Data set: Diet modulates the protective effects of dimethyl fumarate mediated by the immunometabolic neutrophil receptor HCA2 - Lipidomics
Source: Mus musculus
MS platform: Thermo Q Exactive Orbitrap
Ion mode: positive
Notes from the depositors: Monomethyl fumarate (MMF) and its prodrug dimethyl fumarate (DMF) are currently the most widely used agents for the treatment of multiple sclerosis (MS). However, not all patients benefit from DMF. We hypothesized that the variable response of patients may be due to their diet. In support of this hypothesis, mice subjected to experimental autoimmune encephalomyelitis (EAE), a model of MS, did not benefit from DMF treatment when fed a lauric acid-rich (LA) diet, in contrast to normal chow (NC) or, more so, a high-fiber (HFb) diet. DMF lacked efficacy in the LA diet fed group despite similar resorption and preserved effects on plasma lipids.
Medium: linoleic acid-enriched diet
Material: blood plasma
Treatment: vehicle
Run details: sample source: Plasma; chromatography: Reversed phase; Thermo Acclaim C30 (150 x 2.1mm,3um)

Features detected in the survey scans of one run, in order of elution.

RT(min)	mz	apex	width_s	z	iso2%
1.18	914.546	8.7e6	20	2	-
1.20	795.969	9.0e6	5	-	-
1.20	730.431	8.8e6	5	-	-
1.20	892.534	8.6e6	12	2	-
1.20	817.981	7.3e6	10	-	-
1.20	868.505	3.9e6	4	-	-
1.20	743.932	3.7e6	17	-	-
1.20	721.416	3.4e6	17	-	-
1.20	1045.592	3.1e6	4	-	-
1.23	696.894	1.1e7	10	2	-
1.23	674.881	1.0e7	16	-	-
1.23	815.448	1.0e7	13	-	-
1.23	836.958	9.3e6	16	2	-
1.23	543.985	8.0e6	10	-	-
1.23	481.258	7.4e6	10	-	-
1.23	705.383	6.9e6	10	2	-
1.23	437.232	6.3e6	10	-	-
1.23	573.669	6.3e6	5	-	-
1.23	682.869	5.9e6	16	-	-
1.23	638.843	5.5e6	16	-	-
1.23	873.500	4.7e6	14	-	-
1.23	593.335	4.0e6	18	-	-
1.23	631.358	3.9e6	18	-	-
1.23	776.434	3.9e6	13	-	-
1.27	763.435	1.0e7	13	-	-
1.27	828.972	9.7e6	10	2	-
1.27	619.306	9.0e6	9	2	-
1.27	850.985	7.3e6	20	-	-
1.27	652.868	7.2e6	8	2	-
1.27	525.284	6.0e6	8	-	-
1.27	807.960	4.8e6	16	-	-
1.27	986.042	4.7e6	9	-	-
1.27	762.407	3.5e6	16	-	-
1.27	616.829	3.0e6	11	-	-
1.29	1347.703	1.2e7	11	1	-
1.29	1435.754	1.2e7	11	1	34
1.29	963.528	1.2e7	11	2	-
1.29	1215.624	1.1e7	9	1	-
1.29	1303.678	1.1e7	11	1	-
1.29	792.933	1.0e7	16	2	-
1.29	1479.779	1.0e7	14	1	-
1.29	1155.624	9.6e6	13	1	-
1.29	1259.651	9.5e6	11	1	-
1.29	1111.598	8.6e6	10	1	-
1.29	1507.834	8.3e6	13	1	-
1.29	671.319	8.1e6	6	2	-
1.29	1523.805	8.1e6	13	1	64
1.29	1171.599	7.8e6	11	1	-
1.29	1016.041	7.7e6	14	-	-
1.29	1551.858	7.6e6	10	1	-
1.29	957.489	7.1e6	10	-	-
1.29	1595.880	5.6e6	16	1	-
1.29	858.971	5.1e6	18	2	-
1.29	1567.831	5.0e6	16	1	-
1.29	1639.910	4.9e6	10	-	-
1.29	1655.880	4.7e6	16	-	-
1.29	785.410	4.6e6	13	-	-
1.29	661.358	2.1e6	21	-	-
1.33	814.946	1.1e7	16	-	-
1.33	749.409	9.9e6	13	-	-
1.33	704.881	8.7e6	13	-	-
1.33	683.370	5.9e6	17	-	-
1.33	902.997	5.3e6	17	-	-
1.33	872.997	4.7e6	12	-	-
1.33	1067.571	4.5e6	16	-	-
1.33	837.963	3.5e6	20	-	-
1.37	534.634	4.2e6	17	-	-
1.37	321.161	3.4e6	14	-	-
1.41	512.983	6.0e6	8	-	-
1.41	729.930	3.3e6	8	-	-
1.41	528.327	2.3e6	8	-	-
1.41	498.307	1.9e6	8	-	-
1.46	315.078	6.0e6	9	-	-
1.46	331.043	4.2e6	11	-	-
1.46	356.217	2.8e6	9	-	-
1.46	543.002	2.0e6	11	-	-
1.46	395.267	1.9e6	9	-	-
1.51	293.096	2.9e6	13	-	-
1.51	316.246	1.4e6	10	-	-
1.51	864.547	1.2e6	13	-	-
1.51	302.017	1.0e6	23	-	-
1.51	387.271	9.0e5	11	-	-
1.51	369.261	9.0e5	11	1	-
1.56	427.264	8.8e6	16	1	-
1.56	443.238	3.4e6	11	1	-
1.56	504.168	2.3e6	8	1	-
1.56	467.269	1.1e6	13	-	-
1.56	412.243	1.1e6	8	-	-
1.56	346.007	9.4e5	30	-	-
1.56	886.559	8.2e5	10	-	-
1.56	820.521	7.5e5	16	-	-
1.56	250.176	5.4e5	8	-	-
1.56	641.077	5.3e5	11	-	-
1.56	500.176	5.3e5	10	-	-
1.56	799.010	5.2e5	10	-	-
1.56	843.538	4.3e5	13	-	-
1.56	771.481	3.8e5	19	-	-
1.56	349.015	3.5e5	24	-	-
1.59	501.286	4.6e6	10	1	-
1.59	353.227	3.0e6	16	1	-
1.59	512.331	2.0e6	13	1	-
1.59	321.240	1.2e6	8	-	-
1.59	536.332	9.7e5	24	1	-
1.59	405.128	6.8e5	10	-	-
1.59	295.225	6.0e5	17	1	-
1.59	456.329	5.4e5	10	-	-
1.59	776.496	4.9e5	13	2	-
1.59	342.262	3.3e5	10	-	-
1.59	576.326	2.1e5	12	-	-
1.59	395.237	2.0e5	10	-	-
1.62	302.148	1.4e6	10	1	-
1.62	289.105	1.1e6	10	-	-
1.62	389.154	1.1e6	13	1	-
1.62	369.201	1.1e6	15	1	-
1.62	534.314	6.5e5	10	-	-
1.62	558.314	3.3e5	10	-	-
1.62	518.321	3.2e5	10	-	-
1.62	339.249	2.8e5	8	-	-
1.62	363.177	2.7e5	7	-	-
1.64	552.326	6.4e5	10	-	-
1.64	909.575	3.9e5	10	-	-
1.64	264.194	3.8e5	8	-	-
1.64	439.275	3.6e5	10	-	-
1.64	799.512	3.1e5	13	-	-
1.64	611.726	3.0e5	10	-	-
1.64	317.054	3.0e5	20	-	-
1.64	349.196	2.1e5	7	-	-
1.68	538.347	1.8e6	11	1	-
1.68	316.163	1.5e6	11	-	-
1.68	753.472	8.4e5	22	1	30
1.68	301.096	7.3e5	10	-	-
1.68	435.212	3.8e5	11	-	-
1.68	411.269	3.5e5	17	-	-
1.68	561.334	3.3e5	10	-	-
1.68	349.139	2.8e5	8	-	-
1.68	576.303	2.7e5	8	-	-
1.68	256.298	2.6e5	24	-	-
1.68	656.422	2.2e5	10	-	-
1.68	427.243	2.1e5	15	-	-
1.72	303.121	4.7e5	14	-	-
1.72	769.445	3.8e5	18	1	-
1.72	583.251	2.1e5	12	-	-
1.75	409.254	1.9e6	12	1	-
1.75	425.227	1.7e6	12	1	-
1.75	792.496	5.6e5	6	-	-
1.75	856.043	3.4e5	15	-	-
1.75	419.238	3.1e5	9	-	-
1.75	889.885	2.9e5	11	-	-
1.75	359.256	2.4e5	10	-	-
1.75	705.046	2.2e5	13	-	-
1.75	365.275	2.2e5	8	-	-
1.75	812.018	2.0e5	14	-	-
1.77	636.162	5.2e5	13	-	-
1.77	833.529	2.7e5	32	-	-
1.80	422.264	2.0e6	11	-	-
1.80	650.420	3.3e5	18	3	-
1.80	877.555	3.1e5	19	2	-
1.80	901.077	2.9e5	17	-	-
1.80	445.229	2.1e5	8	-	-
1.80	945.103	2.0e5	19	-	-
1.82	478.230	7.3e6	11	1	7
1.82	403.183	1.3e6	11	1	-
1.82	879.541	9.7e5	8	1	-
1.82	901.524	8.4e5	9	-	-
1.82	484.300	6.9e5	8	-	-
1.82	367.243	5.2e5	11	-	-
1.82	919.906	4.0e5	8	-	-
1.82	944.602	3.8e5	26	-	-
1.82	923.090	3.5e5	16	-	-
1.82	388.303	3.3e5	9	-	-
1.82	665.096	2.9e5	17	-	-
1.82	829.237	2.8e5	9	-	-
1.82	584.330	2.6e5	20	-	-
1.82	484.361	2.2e5	8	-	-
1.84	540.363	6.9e5	9	1	-
1.84	355.261	6.1e5	9	1	-
1.84	834.537	4.8e5	19	1	-
1.84	879.065	3.9e5	24	-	-
1.84	373.271	3.3e5	8	-	-
1.84	635.745	3.1e5	25	-	-
1.84	621.405	2.5e5	7	-	-
1.84	383.217	2.4e5	8	-	-
1.88	370.292	1.9e6	11	1	-
1.88	394.292	2.7e5	11	-	-
1.88	398.228	2.6e5	11	-	-
1.88	337.233	2.1e5	13	-	-
1.90	466.289	1.8e6	11	1	-
1.90	534.315	5.6e5	13	1	-
1.90	679.435	5.3e5	28	-	-
1.90	655.272	2.9e5	15	-	-
1.90	680.106	2.6e5	14	-	-
1.90	813.025	2.5e5	14	2	-
1.93	351.190	1.4e6	12	1	6
1.93	488.271	3.5e5	13	1	-
1.95	335.217	2.3e6	10	1	-
1.95	381.258	3.5e5	12	1	-
1.95	510.316	3.5e5	13	1	-
1.99	857.051	3.8e5	20	-	-
1.99	413.284	3.1e5	12	1	-
2.01	439.274	7.4e6	8	-	-
